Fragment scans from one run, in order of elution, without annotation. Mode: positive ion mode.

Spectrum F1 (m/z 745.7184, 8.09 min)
over 25%:
745.7194; 646.6154; 628.6044
5 to 25%:
610.5931; 264.2692; 262.2543
up to 5%:
598.5977; 184.0735

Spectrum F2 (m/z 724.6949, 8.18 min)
over 25%:
724.6923
5 to 25%:
361.2774; 59.0625
up to 5%:
722.3815; 707.5707; 707.5120; 689.4980; 666.6386; 665.4835; 664.4917; 664.4594; 625.6246; 623.6077; 619.6120; 609.5820; 609.5449; 609.5175; 608.3965; 607.6043; 591.5971; 590.5958; 583.5493; 496.2653; 484.2821; 383.3315; 370.3449; 369.3563; 369.3488; 364.2586; 339.3255; 311.2342; 284.2904; 283.2817; 282.2823; 268.2730; 100.1126

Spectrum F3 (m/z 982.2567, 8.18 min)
over 25%:
982.2544
5 to 25%:
445.1212; 429.0893; 371.1018; 355.0720
up to 5%:
837.6956; 519.1330; 503.1187; 503.0996; 415.0383; 341.0169; 299.0531; 297.0833; 282.2813; 281.0506; 266.9990; 223.0648

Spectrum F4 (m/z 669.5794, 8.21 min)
over 25%:
669.5701
5 to 25%:
634.5963; 59.0629

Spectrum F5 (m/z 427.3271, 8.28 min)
over 25%:
427.3297
5 to 25%:
418.3212; 264.2694; 162.9468
up to 5%:
418.8220; 410.2615; 392.3774; 376.3964; 326.1658; 308.2193; 307.1959; 295.2055; 286.6959; 240.0337; 240.0217; 222.0203; 185.1203; 184.0708; 136.9348; 118.9161; 101.1124; 100.1145

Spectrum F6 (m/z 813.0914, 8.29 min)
over 25%:
794.6895; 632.6359; 264.2689
5 to 25%:
795.6915; 650.6458; 614.6240
up to 5%:
633.6362; 616.6433; 602.6271; 282.2804; 252.2695; 184.0728

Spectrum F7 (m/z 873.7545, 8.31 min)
over 25%:
815.7028
5 to 25%:
873.7539; 184.0732
up to 5%:
786.6025

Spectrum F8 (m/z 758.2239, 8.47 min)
over 25%:
758.2220
5 to 25%:
503.1084; 429.0891; 415.0370; 355.0707; 341.0199; 281.0510
up to 5%:
741.2049; 326.9671; 295.1038; 266.9997; 221.0838; 207.0320; 184.0729; 147.0648

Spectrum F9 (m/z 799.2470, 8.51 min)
over 25%:
799.2529; 782.5682
5 to 25%:
782.6401; 778.5922; 769.1474; 670.5961; 184.0724; 59.0623
up to 5%:
760.5638; 185.0715

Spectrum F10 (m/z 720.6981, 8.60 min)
over 25%:
720.6959
5 to 25%:
619.6320; 579.5370; 59.0630
up to 5%:
703.5676; 702.7436; 662.6415; 644.6268; 633.6437; 621.6412; 619.6048; 618.6120; 605.5518; 601.6104; 369.3546; 355.3704; 335.2236; 317.2124; 313.1487; 184.0730; 88.1129

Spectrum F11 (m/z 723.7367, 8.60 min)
over 25%:
723.7350; 618.6190; 88.1137
5 to 25%:
636.6302; 624.6299; 264.2688
up to 5%:
606.6144; 600.6113; 588.6132; 370.3585; 369.3522; 282.2805

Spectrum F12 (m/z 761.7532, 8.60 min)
over 25%:
662.6437; 644.6345; 184.0729
5 to 25%:
761.7515; 626.6230; 264.2697; 185.0798
up to 5%:
744.5513; 278.2833

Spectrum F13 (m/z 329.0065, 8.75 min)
over 25%:
329.0065; 252.9984; 176.9863; 174.9922; 98.9858
5 to 25%:
312.1566; 270.1428; 250.9980; 200.1434

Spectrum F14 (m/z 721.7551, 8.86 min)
over 25%:
721.7563; 634.6536; 88.1131
5 to 25%:
658.6471; 616.6410; 580.5372
up to 5%:
703.6959; 703.6569; 676.6777; 676.6568; 622.6209; 620.6154; 604.6301; 604.5987; 603.6432; 538.4954; 451.2252; 423.3866; 369.3474; 366.3802; 292.2969; 268.3015; 264.2696; 184.0705; 100.1139; 59.0634

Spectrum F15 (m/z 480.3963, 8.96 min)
over 25%:
480.3986; 89.1164; 88.1128
5 to 25%:
381.2137; 372.9695; 344.9367; 297.0823; 281.0613; 100.1139; 88.0780
up to 5%:
420.3253; 89.0816

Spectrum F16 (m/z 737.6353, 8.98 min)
over 25%:
702.5830; 664.6622; 646.6512; 579.5371
5 to 25%:
720.6132; 686.5500; 684.5717; 650.6561; 636.6611; 632.6329; 628.6443; 440.3763; 432.2814; 431.2848; 278.2851; 179.0037; 88.1142; 74.0975; 59.0638
up to 5%:
720.5698; 720.5219; 720.4957; 719.5897; 704.5477; 635.6852; 616.6506; 604.5304; 578.5088; 576.5127; 450.2899; 439.3787; 438.3677; 436.3403; 432.2987; 264.2621; 180.0018

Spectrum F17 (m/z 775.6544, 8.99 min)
over 25%:
775.6454; 715.4606
5 to 25%:
690.5699; 674.6436; 658.6456; 445.2092; 184.0721
up to 5%:
757.7294; 757.5571; 676.6697; 658.6689; 640.6450; 616.1749; 262.2474; 186.0829; 185.0774; 59.0629

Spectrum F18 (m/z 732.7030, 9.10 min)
over 25%:
732.6994
5 to 25%:
184.0738; 88.1120
up to 5%:
730.3627; 715.6133; 697.6011; 697.5695; 696.5912; 645.5911; 435.3796; 413.3867; 371.3557; 370.3623; 369.3572; 367.3415; 281.1845; 185.0769; 125.0006

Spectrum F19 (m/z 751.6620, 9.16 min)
over 25%:
710.3770; 88.1126; 59.0621
5 to 25%:
716.6077; 716.5650; 683.6226; 660.6784; 652.6619; 563.4772; 391.2765; 361.1953
up to 5%:
390.2776

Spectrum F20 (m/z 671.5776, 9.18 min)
over 25%:
671.5841; 369.3509
5 to 25%:
636.6016; 303.2403; 285.2459; 147.1177
up to 5%:
398.3767; 397.3658; 367.3433; 287.2662; 243.2126; 203.1830; 193.1923; 189.1652; 161.1282; 135.1183; 109.0988

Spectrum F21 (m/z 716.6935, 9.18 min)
over 25%:
716.6937
5 to 25%:
59.0632
up to 5%:
714.4358; 282.2813

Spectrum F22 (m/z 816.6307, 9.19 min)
over 25%:
756.6093; 696.5875
5 to 25%:
816.6244; 337.2405; 184.0728
up to 5%:
758.5678; 757.6175; 185.0759

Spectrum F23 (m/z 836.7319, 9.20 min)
over 25%:
836.7270
5 to 25%:
819.7054; 591.4977; 563.4651; 551.5065; 549.4913; 537.4517
up to 5%:
834.0497; 819.6517; 819.6265; 818.7524; 801.6354; 777.5897; 776.6407; 776.5775; 653.6079; 649.5270; 625.5213; 623.5026; 621.4850; 619.5279; 599.5074; 597.4812; 595.4725; 579.5315; 577.5183; 565.4828; 541.4212; 539.4144; 535.4375; 523.4744; 521.4595; 517.4258; 515.4130; 491.4131; 184.0736

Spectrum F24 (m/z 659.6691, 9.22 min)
over 25%:
641.6318
5 to 25%:
642.5983; 370.3603; 369.3519; 361.3557; 360.3512

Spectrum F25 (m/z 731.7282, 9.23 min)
over 25%:
731.7310; 184.0752
5 to 25%:
696.6066; 619.5338; 614.6287; 264.2662; 165.0887; 74.0992
up to 5%:
713.7242; 713.6962; 475.4664; 265.2880

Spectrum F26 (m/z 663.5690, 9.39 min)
over 25%:
663.5654; 369.3535; 295.2276
5 to 25%:
607.3947; 551.3287; 277.2156
up to 5%:
495.2708; 439.2080; 287.2714; 259.2435; 257.2300; 243.2101; 179.1429; 175.1500; 161.1312; 147.1193; 135.1169

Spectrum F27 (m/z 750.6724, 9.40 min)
over 25%:
750.6666
5 to 25%:
549.4877; 493.4252; 477.3973; 451.3759; 88.1131
up to 5%:
732.7167; 651.6907; 603.5398; 589.5159; 577.5182; 575.4998; 563.5012; 561.4877; 550.5624; 522.5327; 521.4579; 509.4505; 507.4529; 505.4284; 495.4387; 494.4943; 491.4050; 479.4109; 467.4089; 465.3952; 463.3781; 453.3933; 339.2877

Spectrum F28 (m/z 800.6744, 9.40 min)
over 25%:
800.6682
5 to 25%:
782.7374; 718.6066; 184.0735
up to 5%:
783.6534; 782.5663; 742.5675; 741.4814; 717.6156; 699.5000; 613.5141; 599.5045; 575.4926; 573.4758; 571.4841; 571.4667; 561.4905; 551.4959; 547.4794; 544.5004; 543.4396; 529.4166; 527.4167; 520.5082; 518.4965; 505.4305; 502.5013; 481.4233; 479.4141; 313.2755; 264.2704; 262.2554; 185.0757

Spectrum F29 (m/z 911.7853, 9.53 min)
over 25%:
894.7312; 602.5257; 601.5203; 600.5087; 599.5045
5 to 25%:
876.7194; 624.5067; 614.4872; 612.4737
up to 5%:
623.5102; 616.5037; 613.4801; 598.4928; 576.5104; 575.5022; 339.2913

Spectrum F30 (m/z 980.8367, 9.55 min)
over 25%:
963.7330
5 to 25%:
655.4948; 291.2321

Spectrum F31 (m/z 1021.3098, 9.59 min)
over 25%:
1021.3091
up to 5%:
969.7091; 59.0636

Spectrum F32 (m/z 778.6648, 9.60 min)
over 25%:
743.6244; 589.5227; 575.5052; 561.4904; 535.4750; 519.4407; 507.4424; 493.4262; 481.4257; 479.4107; 473.3308
5 to 25%:
761.6477; 725.6168; 603.5328; 563.5049; 547.4738; 533.4568; 522.5276; 521.4597; 505.4262; 491.4079; 461.2945; 221.0483
up to 5%:
760.6467; 731.5851; 713.5765; 577.5173; 491.3429; 489.3243; 263.2395; 237.0424; 193.0175

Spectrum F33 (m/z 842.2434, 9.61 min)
over 25%:
842.2341; 825.6985; 603.5154; 602.5236; 601.5119; 599.4993; 576.4991; 574.4855; 547.4647; 545.4510; 519.4457; 372.1057; 371.0991
5 to 25%:
824.6965; 824.5790; 784.5786; 626.5189; 605.5464; 602.5430; 575.4907; 574.5098; 571.4682; 544.4468; 541.4293; 522.4753; 446.1196; 445.1280; 429.0887; 429.0738; 355.0686; 355.0542; 341.0204; 297.0849; 282.0535; 281.0627; 266.9984

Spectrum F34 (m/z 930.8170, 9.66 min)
over 25%:
848.6828
5 to 25%:
927.7983; 913.7452; 872.7021; 872.6642; 865.6046; 847.6879; 845.6724; 657.5240; 631.5425; 599.5128; 597.4893; 595.2900; 486.3664; 88.1125
up to 5%:
913.8218; 895.6429; 871.6521; 849.5443; 635.5114; 633.4739; 631.5214; 619.5412; 615.4929; 601.5160; 485.3716; 100.1112; 88.0772

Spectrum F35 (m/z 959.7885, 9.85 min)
over 25%:
899.6716; 874.7003
5 to 25%:
901.7192; 900.6779; 88.1129; 59.0632
up to 5%:
825.6744

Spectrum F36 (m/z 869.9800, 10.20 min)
over 25%:
782.5715; 599.5022; 572.5721; 561.4930; 537.4930; 88.1136
5 to 25%:
866.9621; 852.7202; 782.5388; 599.5154; 596.5184; 596.4839; 587.5039; 578.5103; 577.5270; 576.5074; 575.5069; 575.4846; 570.5736; 563.4989; 554.5173; 551.5060; 550.4815; 549.4951; 89.1157
up to 5%:
852.8076; 852.6839; 90.1212; 89.0824; 88.0818; 88.0739

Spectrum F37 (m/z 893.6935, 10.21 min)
over 25%:
578.5227; 577.5191; 88.1136
5 to 25%:
876.7578; 876.7188; 875.8512; 858.7147; 828.6642; 806.5681; 620.5394; 613.6125; 606.5535; 605.5475; 604.5447; 550.4905; 262.2553; 89.1154; 88.0763

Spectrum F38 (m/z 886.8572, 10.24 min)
over 25%:
869.7610; 601.5187; 599.5034; 589.5185; 587.5036
5 to 25%:
851.7482; 613.5218; 603.5338; 591.5340
up to 5%:
883.9501; 627.5325; 615.5338; 577.5150; 575.5051; 573.4864; 563.5035; 339.2902; 337.2741; 263.2376

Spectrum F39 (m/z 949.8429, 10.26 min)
over 25%:
932.7817; 650.5237; 604.5400; 603.5364
5 to 25%:
652.5389; 649.5199; 648.5070; 628.5387; 627.5369; 626.5236; 625.5190; 602.5244; 601.5204; 339.2910; 311.2374
up to 5%:
946.7683; 914.7739; 676.5422; 651.5350; 647.5037; 340.2935; 312.2410; 293.2269; 265.2525

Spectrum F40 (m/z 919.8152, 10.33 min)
over 25%:
614.8969; 613.8932
5 to 25%:
615.8994
up to 5%:
612.8854; 88.1132

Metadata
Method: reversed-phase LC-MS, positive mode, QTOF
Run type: pooled QC
Data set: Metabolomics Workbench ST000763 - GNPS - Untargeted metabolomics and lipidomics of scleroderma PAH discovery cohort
